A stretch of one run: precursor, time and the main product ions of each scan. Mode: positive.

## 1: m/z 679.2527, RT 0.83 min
m/z	intensity (%)
163.0791	2
227.0280	4
337.1024	74
338.0564	6
338.1092	17
365.0387	9
365.1382	100
365.7086	3
366.1025	9
366.1411	24
367.1318	8
368.1549	3
396.9768	2
399.2493	2
407.0197	2
447.0802	2
485.0724	3
574.2267	3
590.0608	3
677.3293	4

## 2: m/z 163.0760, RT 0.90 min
m/z	intensity (%)
105.0312	19
163.0770	100

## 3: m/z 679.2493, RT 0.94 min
m/z	intensity (%)
231.0144	2
337.1045	36
338.0326	2
338.1096	10
338.1898	2
339.1137	3
365.0316	4
365.0648	5
365.1368	100
366.1389	28
367.1486	3

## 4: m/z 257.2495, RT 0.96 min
m/z	intensity (%)
89.0614	22
95.0806	25
105.0334	18
117.0875	22
128.9635	7
131.1066	25
163.0698	36
163.1110	7
164.0848	23
181.0556	33
181.1499	23
212.2136	20
239.1266	20
257.2484	100

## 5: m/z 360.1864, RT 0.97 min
m/z	intensity (%)
163.0769	100
164.0901	20
210.8907	18
215.9802	5
221.1182	16
221.2244	15
233.0695	12
302.2200	10
323.2435	23
332.2106	23
335.2296	6
343.1331	12
343.1832	7
357.2556	26

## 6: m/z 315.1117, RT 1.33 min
m/z	intensity (%)
105.0319	42
149.0634	100
267.0839	16
285.1707	15
304.1755	17
313.2036	5

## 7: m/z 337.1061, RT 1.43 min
m/z	intensity (%)
233.2009	2
337.1043	100

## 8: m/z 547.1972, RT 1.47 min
m/z	intensity (%)
233.0760	8
246.0763	8
282.0195	6
336.9919	10
337.1103	100
338.1117	22
339.1196	6
378.1382	8
509.2933	8

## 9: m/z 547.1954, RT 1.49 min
m/z	intensity (%)
204.1284	23
233.0612	13
239.0043	8
294.0591	14
337.0922	100
338.0853	16
338.1103	11
339.0335	11
406.8831	4

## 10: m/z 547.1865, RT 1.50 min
m/z	intensity (%)
78.0779	3
233.0382	12
233.0851	14
234.0824	7
336.9950	9
337.0231	8
337.1088	100
337.7241	4
338.0070	8
338.0821	21
339.1230	8
341.7309	3
400.0818	5
501.8006	8

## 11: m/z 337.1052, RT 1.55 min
m/z	intensity (%)
311.0612	3
337.1095	100

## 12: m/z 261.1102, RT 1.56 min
m/z	intensity (%)
187.8730	23
261.1079	100

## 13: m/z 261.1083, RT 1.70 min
m/z	intensity (%)
261.0550	25
261.1060	100

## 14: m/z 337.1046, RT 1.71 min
m/z	intensity (%)
234.1101	1
337.1046	100

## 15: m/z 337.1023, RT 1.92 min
m/z	intensity (%)
257.9306	2
337.1015	100

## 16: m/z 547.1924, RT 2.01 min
m/z	intensity (%)
233.0784	10
234.0701	4
329.2044	5
331.0478	4
336.7361	4
336.9903	4
337.1095	100
337.3482	5
337.8027	4
338.0444	9
338.1052	18
339.0479	6
381.1191	4
389.8593	2
443.1105	6

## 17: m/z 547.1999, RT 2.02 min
m/z	intensity (%)
151.9781	5
233.0837	20
250.1602	6
273.1064	5
277.1994	9
335.0004	6
335.7734	3
337.0055	7
337.1092	100
338.1111	23
381.0356	3
435.8342	3
487.2260	7
503.2772	5
544.2015	9

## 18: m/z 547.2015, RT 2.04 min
m/z	intensity (%)
114.8881	6
233.0808	19
239.8300	3
337.0053	7
337.0980	100
337.3152	2
338.1049	12
338.8971	5
339.0671	6
339.2296	7
340.1068	8
361.1257	8
505.2667	6

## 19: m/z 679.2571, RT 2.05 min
m/z	intensity (%)
287.3333	4
319.1638	5
336.2904	3
336.9458	3
337.1065	47
338.0256	4
338.1096	17
339.1036	5
364.9527	3
365.0038	3
365.0309	3
365.0822	17
365.1370	100
365.8087	2
366.1105	21
366.1432	41
367.1476	13
422.1235	4
423.1372	2
447.0383	2
476.0205	2

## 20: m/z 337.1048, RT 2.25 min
m/z	intensity (%)
196.9926	2
251.0624	2
318.0171	2
334.0785	1
334.7082	1
337.1043	100

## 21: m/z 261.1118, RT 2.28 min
m/z	intensity (%)
124.0860	100
176.8410	20
240.1171	46

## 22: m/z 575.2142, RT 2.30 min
m/z	intensity (%)
233.0795	6
245.0708	10
261.1077	33
262.1037	7
295.0518	4
337.0204	2
337.1032	79
338.0981	18
365.1367	100
366.1410	10
491.3186	4
542.2347	8

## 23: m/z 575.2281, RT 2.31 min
m/z	intensity (%)
208.8755	3
223.0802	3
233.0905	6
261.0724	15
261.1123	61
262.1049	10
262.1254	9
311.1934	7
317.1294	7
337.0224	6
337.0451	9
337.1078	47
338.0494	6
338.1088	35
339.1033	18
339.2213	10
365.0520	13
365.1305	100
366.1331	42
367.1363	5
387.0784	7
407.0351	8
510.5709	3
573.4113	6

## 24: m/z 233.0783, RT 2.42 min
m/z	intensity (%)
92.8330	4
233.0772	100

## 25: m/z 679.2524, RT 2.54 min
m/z	intensity (%)
337.1022	66
337.2173	2
338.0183	2
338.0798	5
338.1074	12
339.1159	3
365.0232	3
365.0601	4
365.1360	100
366.1398	22
367.1400	5
368.1437	2

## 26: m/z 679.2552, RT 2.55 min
m/z	intensity (%)
163.0818	2
337.1061	49
338.0492	3
338.1139	15
365.1388	100
366.0712	3
366.1463	23
367.1201	5
635.3315	2

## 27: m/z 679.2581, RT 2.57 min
m/z	intensity (%)
336.9496	2
337.1058	70
337.2466	5
338.0629	3
338.1143	15
345.1691	2
365.1363	100
366.1416	25
367.1257	4

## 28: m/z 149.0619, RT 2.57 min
m/z	intensity (%)
105.0392	32
149.0611	100

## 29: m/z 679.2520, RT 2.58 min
m/z	intensity (%)
337.1017	40
338.0576	3
338.1103	9
364.9864	3
365.1364	100
366.0686	3
366.1397	22
367.0864	2
367.1397	6

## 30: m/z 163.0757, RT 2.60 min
m/z	intensity (%)
104.9826	5
105.0335	72
163.0726	100

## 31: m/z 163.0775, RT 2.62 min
m/z	intensity (%)
91.0578	12
105.0133	13
105.0304	14
163.0751	100

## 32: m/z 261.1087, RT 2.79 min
m/z	intensity (%)
243.1400	8
261.1110	100

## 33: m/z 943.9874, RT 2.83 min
m/z	intensity (%)
162.8655	5
233.0806	12
290.2120	4
319.0228	12
337.0948	14
378.6887	3
388.9940	13
389.2386	8
414.7340	11
566.9142	8
591.2065	8
600.9916	9
678.9839	5
695.1715	5
943.9843	100

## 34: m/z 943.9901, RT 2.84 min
m/z	intensity (%)
136.1519	27
233.0041	100
315.1641	58
319.0424	55
337.1182	51
365.0531	49
377.2138	49
377.8615	28
407.0608	28
409.0320	100
545.0254	51
603.9385	54
605.2386	58
630.5156	25
633.2903	57
662.9514	45
681.0030	34
751.9501	55
856.6257	42
866.2133	57
881.9860	52
941.4276	78

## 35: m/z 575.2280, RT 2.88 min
m/z	intensity (%)
243.0895	4
247.0274	5
261.0352	3
261.1003	22
262.0868	3
262.1123	8
283.1622	3
321.2019	3
337.0140	4
337.0531	8
337.1068	80
338.0353	6
338.1070	6
343.1765	5
365.0666	4
365.1362	100
366.0005	3
366.0437	5
366.0941	2
366.1353	24
367.1362	7
369.1224	6
400.0422	4
403.0938	5
413.8727	3
527.1594	4
538.6038	2
573.0933	5

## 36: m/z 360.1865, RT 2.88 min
m/z	intensity (%)
163.0769	100
164.0739	11
233.0695	11
245.1073	11
255.2316	8
267.0647	12
317.0325	9

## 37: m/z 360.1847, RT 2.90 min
m/z	intensity (%)
128.9194	4
162.9825	12
163.0445	27
163.0775	100
164.0660	14
164.0849	11
189.0531	8
199.9383	4
239.2390	8
337.2075	9

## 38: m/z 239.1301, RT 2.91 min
m/z	intensity (%)
105.0391	17
133.0766	7
149.0611	25
151.1366	25
163.0795	100
187.1022	14
205.0735	14
221.1091	19
233.0545	9

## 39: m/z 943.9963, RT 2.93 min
m/z	intensity (%)
221.0494	14
304.8972	6
339.2121	17
342.9236	18
344.9251	21
353.0101	7
388.8922	27
486.1401	24
608.2436	6
663.3379	17
688.4135	14
719.1335	7
943.9998	100

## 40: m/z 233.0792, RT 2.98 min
m/z	intensity (%)
231.0078	1
233.0803	100

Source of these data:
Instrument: maXis
Study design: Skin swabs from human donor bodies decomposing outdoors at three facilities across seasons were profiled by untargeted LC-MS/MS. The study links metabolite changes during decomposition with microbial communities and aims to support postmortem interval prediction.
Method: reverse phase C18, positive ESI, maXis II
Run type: blank
Title: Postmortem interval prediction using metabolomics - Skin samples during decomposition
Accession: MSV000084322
